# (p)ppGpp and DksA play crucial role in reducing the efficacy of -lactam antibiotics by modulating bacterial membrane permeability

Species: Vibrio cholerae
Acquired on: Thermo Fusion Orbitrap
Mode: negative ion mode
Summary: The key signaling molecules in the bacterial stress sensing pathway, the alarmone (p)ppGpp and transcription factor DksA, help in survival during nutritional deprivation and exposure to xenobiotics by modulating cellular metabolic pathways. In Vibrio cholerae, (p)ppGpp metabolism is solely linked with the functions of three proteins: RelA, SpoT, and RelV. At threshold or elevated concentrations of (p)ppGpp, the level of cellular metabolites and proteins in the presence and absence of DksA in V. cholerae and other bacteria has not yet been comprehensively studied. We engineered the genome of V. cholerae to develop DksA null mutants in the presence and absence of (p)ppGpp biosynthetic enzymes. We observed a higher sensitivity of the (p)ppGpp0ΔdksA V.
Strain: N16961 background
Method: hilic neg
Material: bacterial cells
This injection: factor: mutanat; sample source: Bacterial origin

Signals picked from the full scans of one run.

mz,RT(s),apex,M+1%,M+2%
161.842,319,7.4e3,-,-
300.749,319,7.3e3,-,-
394.650,319,7.1e3,-,-
166.860,319,7.0e3,-,-
560.487,319,6.3e3,-,-
298.752,319,5.4e3,-,-
156.067,319,4.8e3,-,-
170.911,319,4.6e3,-,-
129.019,321,5.1e4,-,-
242.052,321,4.1e4,-,-
181.072,321,3.9e4,-,-
159.030,321,9.1e3,-,-
339.141,321,7.7e3,-,-
889.471,321,6.4e3,-,-
376.279,321,5.8e3,-,-
187.010,322,1.1e4,-,-
136.863,322,7.8e3,-,-
358.199,322,5.3e3,-,-
215.937,324,1.8e4,-,-
532.263,324,5.1e3,-,-
188.056,326,4.8e4,-,-
977.496,326,1.4e4,90,-
364.895,326,1.2e4,-,-
394.765,326,1.1e4,-,-
280.812,326,1.1e4,-,-
392.768,326,1.0e4,-,-
378.791,326,9.3e3,-,-
208.944,326,9.0e3,-,-
468.698,326,8.9e3,-,-
216.908,326,7.6e3,-,-
356.742,326,6.2e3,-,-
162.839,328,5.5e4,-,-
924.487,328,3.1e4,108,-
304.992,328,2.8e4,-,-
133.033,328,2.2e4,-,-
500.658,328,2.2e4,48,-
206.947,328,2.1e4,-,-
923.000,328,1.7e4,86,-
289.018,328,1.4e4,-,-
132.995,328,1.4e4,-,-
228.929,328,1.3e4,-,-
302.862,328,1.1e4,-,-
362.898,328,1.0e4,-,-
187.109,328,1.0e4,-,-
477.173,328,9.8e3,-,-
296.135,328,9.8e3,-,-
161.057,328,9.3e3,-,-
254.932,328,9.3e3,-,-
314.885,328,9.0e3,-,-
230.923,328,8.4e3,-,-
190.973,328,8.4e3,-,-
313.010,328,8.3e3,-,-
396.763,328,6.7e3,-,-
356.810,328,6.2e3,-,-
513.666,328,6.0e3,-,-
966.515,328,6.0e3,78,-
127.076,328,5.9e3,-,-
403.862,328,5.9e3,-,-
323.039,328,5.6e3,-,-
388.940,328,5.4e3,-,-
99.045,328,5.1e3,-,-
410.987,328,5.1e3,-,-
244.130,328,4.8e3,-,-
131.035,329,3.3e4,-,-
146.082,329,3.2e4,-,-
149.045,329,1.5e4,-,-
320.833,329,1.4e4,-,-
452.724,329,9.2e3,-,-
190.004,329,9.2e3,-,-
200.056,329,7.9e3,-,-
386.943,329,7.2e3,-,-
202.026,329,6.9e3,-,-
499.650,329,6.7e3,-,-
290.963,329,6.5e3,-,-
95.014,329,6.4e3,-,-
133.423,329,6.1e3,-,-
132.607,329,5.9e3,-,-
354.812,329,5.1e3,-,-
331.948,329,4.9e3,-,-
225.062,331,5.6e4,9,-
244.903,331,3.1e4,-,-
214.049,331,2.5e4,-,-
133.033,331,1.9e4,-,-
318.835,331,1.8e4,-,-
337.055,331,1.5e4,-,-
222.062,331,1.3e4,-,-
200.033,331,1.1e4,-,-
282.809,331,1.1e4,-,-
288.966,331,8.3e3,-,-
117.008,331,7.4e3,-,-
342.948,331,7.3e3,-,-
376.794,331,7.2e3,-,-
466.701,331,5.9e3,-,-
888.969,331,5.5e3,-,-
374.087,331,5.3e3,-,-
208.876,331,4.9e3,-,-
366.892,331,4.8e3,-,-
133.422,331,4.8e3,-,-
253.999,333,3.4e4,-,-
360.130,333,2.5e4,-,-
255.996,333,1.4e4,-,-
240.952,333,1.2e4,-,-
285.929,333,1.1e4,-,-
264.028,333,1.1e4,-,-
509.663,333,9.5e3,-,-
327.932,333,9.2e3,-,-
924.003,333,9.1e3,-,-
125.024,333,8.8e3,-,-
216.051,333,8.3e3,-,-
247.974,333,7.1e3,-,-
277.033,333,7.0e3,-,-
124.040,333,6.9e3,-,-
136.863,333,6.3e3,-,-
206.879,333,5.7e3,-,-
198.075,333,5.7e3,-,-
424.966,333,4.8e3,-,-
238.025,333,4.6e3,-,-
278.044,335,3.4e4,-,-
359.120,335,1.7e4,-,-
130.051,335,1.6e4,-,-
246.900,335,1.5e4,-,-
213.125,335,1.4e4,-,-
218.023,335,8.8e3,-,-
329.929,335,8.0e3,-,-
262.070,335,7.3e3,-,-
342.880,335,7.0e3,-,-
252.973,335,6.3e3,-,-
159.992,335,5.5e3,-,-
124.002,335,4.9e3,-,-
268.947,337,1.6e4,-,-
143.978,337,1.2e4,-,-
344.183,337,1.1e4,-,-
420.251,337,8.7e3,-,-
304.856,337,6.9e3,-,-
306.853,337,6.8e3,-,-
318.976,338,4.8e4,-,-
202.987,338,4.7e4,-,-
203.104,338,1.8e4,-,-
343.020,338,1.5e4,-,-
392.909,338,1.4e4,-,-
320.973,338,1.3e4,-,-
417.021,338,1.1e4,-,-
468.838,338,1.0e4,-,-
212.033,338,9.4e3,-,-
394.906,338,8.9e3,-,-
277.087,338,7.9e3,-,-
328.901,338,7.2e3,-,-
338.929,338,7.1e3,-,-
303.002,338,6.5e3,-,-
254.968,340,1.1e4,-,-
150.002,340,9.7e3,-,-
203.023,340,7.6e3,-,-
474.222,340,7.5e3,-,-
220.996,340,6.9e3,-,-
171.066,340,5.3e3,-,-
234.976,342,3.3e4,-,-
144.973,342,2.5e4,-,-
295.034,342,1.6e4,-,-
368.967,342,1.2e4,-,-
331.011,342,1.2e4,-,-
239.068,342,9.5e3,-,-
214.960,342,9.0e3,-,-
117.056,342,8.6e3,-,-
248.973,342,7.5e3,-,-
360.823,342,6.6e3,-,-
238.994,342,6.4e3,-,-
224.978,342,5.0e3,-,-
136.040,342,5.0e3,-,-
145.014,344,3.2e4,-,-
232.976,344,2.5e4,-,-
191.067,344,2.2e4,-,-
244.083,344,1.9e4,-,-
158.995,344,1.3e4,-,-
314.731,344,1.1e4,-,-
316.728,344,7.8e3,-,-
362.820,344,6.1e3,-,-
344.849,344,6.1e3,-,-
264.843,344,6.1e3,-,-
458.226,344,5.8e3,-,-
272.874,344,5.4e3,-,-
472.241,344,4.9e3,-,-
159.965,344,4.9e3,-,-
306.770,344,4.6e3,-,-
201.026,345,4.7e4,-,-
185.046,345,3.4e4,-,-
116.972,345,3.4e4,-,-
142.020,345,2.8e4,-,-
134.943,345,2.7e4,-,-
135.921,345,2.1e4,-,-
192.959,345,1.8e4,-,-
378.228,345,9.9e3,-,-
616.295,345,9.0e3,-,-
240.798,345,8.6e3,-,-
125.035,345,8.2e3,-,-
238.801,345,7.8e3,-,-
314.980,345,7.5e3,-,-
296.919,345,7.4e3,-,-
321.049,345,7.3e3,-,-
137.918,345,6.9e3,-,-
173.082,345,6.8e3,-,-
310.994,345,6.6e3,-,-
370.852,345,5.8e3,-,-
194.956,345,5.7e3,-,-
604.786,345,5.3e3,-,-
176.981,345,5.1e3,-,-
155.071,345,5.1e3,-,-
246.872,345,5.0e3,-,-
270.216,345,5.0e3,-,-
270.916,345,4.9e3,-,-
215.010,345,4.8e3,-,-
346.846,345,4.7e3,-,-
119.025,345,4.7e3,-,-
412.708,345,4.7e3,-,-
261.055,347,5.7e4,-,-
141.056,347,2.4e4,-,-
97.066,347,2.0e4,-,-
118.969,347,1.3e4,-,-
174.992,347,1.3e4,-,-
143.915,347,9.8e3,-,-
286.890,347,9.6e3,-,-
294.903,347,8.9e3,-,-
312.734,347,8.8e3,-,-
368.836,347,8.0e3,-,-
298.757,347,7.9e3,-,-
134.926,347,7.8e3,-,-
227.033,347,7.8e3,-,-
346.789,347,7.8e3,-,-
322.744,347,7.3e3,-,-
396.677,347,7.1e3,-,-
262.846,347,7.0e3,-,-
352.945,347,6.7e3,-,-
442.769,347,6.7e3,-,-
310.935,347,6.5e3,-,-
288.888,347,6.3e3,-,-
173.118,347,5.5e3,-,-
159.066,347,5.3e3,-,-
370.833,347,5.2e3,-,-
176.843,347,5.1e3,-,-
304.773,347,5.0e3,-,-
784.150,349,4.5e4,24,-
98.967,349,3.7e4,-,-
145.050,349,3.5e4,-,-
236.971,349,1.6e4,-,-
131.071,349,9.9e3,-,-
336.778,349,9.0e3,-,-
375.249,349,8.3e3,-,-
169.877,349,7.2e3,-,-
175.072,349,6.9e3,-,-
213.150,349,5.6e3,-,-
320.747,349,5.5e3,-,-
372.689,349,5.0e3,-,-
390.661,349,4.9e3,-,-
470.609,349,4.7e3,-,-
145.062,351,9.8e3,-,-
159.103,351,8.2e3,-,-
127.015,351,6.7e3,-,-
221.976,353,3.5e4,-,-
204.005,353,3.0e4,-,-
588.253,353,2.0e4,69,-
378.098,353,1.2e4,-,-
330.167,353,7.8e3,-,-
95.025,353,5.9e3,-,-
165.019,354,4.9e4,-,-
739.030,354,4.1e4,-,-
205.083,354,3.9e4,-,-
591.976,354,2.6e4,-,-
403.556,354,1.7e4,-,-
203.056,354,1.5e4,-,-
425.569,354,1.3e4,57,-
136.862,354,1.2e4,-,-
436.207,354,9.8e3,-,-
238.065,354,7.8e3,-,-
130.051,356,5.6e4,-,-
168.028,356,5.4e4,-,-
114.020,356,5.0e4,-,-
766.108,356,5.0e4,19,-
156.030,356,4.6e4,-,-
183.971,356,4.0e4,-,-
500.090,356,4.0e4,-,-
228.049,356,3.6e4,-,-
245.971,356,3.2e4,-,-
261.987,356,2.6e4,-,-
399.047,356,2.4e4,-,-
230.007,356,2.3e4,-,-
337.063,356,2.2e4,-,-
373.173,356,1.7e4,-,-
85.029,356,1.7e4,-,-
418.561,356,1.6e4,-,-
302.136,356,1.6e4,-,-
332.147,356,1.6e4,-,-
177.040,356,1.5e4,-,-
195.051,356,1.4e4,-,-
103.003,356,1.4e4,-,-
227.020,356,1.3e4,-,-
189.040,356,1.2e4,-,-
185.082,356,1.1e4,-,-
214.034,356,1.1e4,-,-
276.055,356,1.0e4,-,-
144.066,356,8.6e3,-,-
617.225,356,8.6e3,-,-
127.040,356,8.0e3,-,-
112.040,356,8.0e3,-,-
103.040,356,7.5e3,-,-
590.080,356,5.6e3,-,-
791.084,358,5.7e4,-,-
218.067,358,5.4e4,-,-
308.992,358,5.0e4,-,-
123.902,358,4.8e4,-,-
72.993,358,3.6e4,-,-
134.866,358,3.6e4,-,-
244.014,358,3.0e4,-,-
132.607,358,2.9e4,-,-
200.056,358,2.7e4,-,-
278.088,358,2.6e4,-,-
133.423,358,2.5e4,-,-
349.019,358,2.5e4,-,-
316.152,358,2.4e4,-,-
145.014,358,2.1e4,-,-
125.900,358,2.1e4,-,-
145.942,358,2.0e4,-,-
129.032,358,1.9e4,-,-
274.057,358,1.9e4,-,-
128.017,358,1.4e4,-,-
804.064,358,1.3e4,-,-
288.120,358,1.3e4,-,-
743.074,358,1.2e4,-,-
243.015,358,1.2e4,-,-
246.021,358,1.1e4,-,-
359.158,358,9.8e3,-,-
139.040,358,9.5e3,-,-
346.162,358,8.3e3,-,-
145.852,358,7.8e3,-,-
127.897,358,7.7e3,-,-
353.060,358,7.5e3,-,-
274.093,358,6.8e3,-,-
173.057,360,5.7e4,-,-
281.969,360,5.2e4,-,-
132.996,360,4.5e4,-,-
248.078,360,4.4e4,-,-
539.009,360,3.7e4,-,-
318.023,360,3.6e4,-,-
352.997,360,3.4e4,-,-
717.295,360,2.6e4,-,-
531.065,360,2.3e4,-,-
541.025,360,2.2e4,-,-
338.026,360,2.2e4,-,-
133.000,360,2.2e4,-,-
588.075,360,2.0e4,-,-
94.066,360,1.9e4,-,-
317.099,360,1.9e4,-,-
308.099,360,1.8e4,-,-
230.067,360,1.7e4,-,-
132.999,360,1.7e4,-,-
354.994,360,1.5e4,-,-
317.040,360,1.5e4,-,-
539.266,360,1.5e4,-,-
125.899,360,1.5e4,-,-
319.925,360,1.4e4,-,-
163.025,360,1.3e4,-,-
415.184,360,1.1e4,-,-
355.998,360,1.1e4,-,-
302.049,360,9.5e3,-,-
260.078,360,9.4e3,-,-
357.522,360,9.1e3,-,-
434.071,360,8.5e3,-,-
186.077,360,7.8e3,-,-
191.067,361,3.2e4,-,-
358.144,361,2.4e4,-,-
417.092,361,2.4e4,-,-
142.051,363,2.5e4,-,-
321.050,363,1.5e4,-,-
347.039,363,1.0e4,-,-
495.102,365,4.4e4,-,-
304.115,365,4.0e4,-,-
523.168,365,4.0e4,-,-
455.098,365,3.9e4,-,-
294.083,365,3.6e4,-,-
228.052,365,3.5e4,-,-
192.991,365,3.2e4,-,-
274.105,365,2.8e4,-,-
725.117,365,2.7e4,-,-
215.067,365,2.7e4,-,-
364.945,365,2.4e4,-,-
463.097,365,2.2e4,-,-
689.088,365,2.2e4,-,-
203.067,365,2.0e4,-,-
406.543,365,1.9e4,-,-
262.057,365,1.8e4,-,-
319.935,365,1.8e4,-,-
360.070,365,1.8e4,-,-
451.977,365,1.7e4,-,-
186.041,365,1.5e4,-,-
599.031,365,1.3e4,-,-
175.025,365,1.3e4,-,-
244.046,365,1.3e4,-,-
208.002,365,1.2e4,-,-
149.009,365,1.2e4,-,-
210.992,365,1.0e4,-,-
375.248,365,1.0e4,-,-
470.082,365,9.4e3,-,-
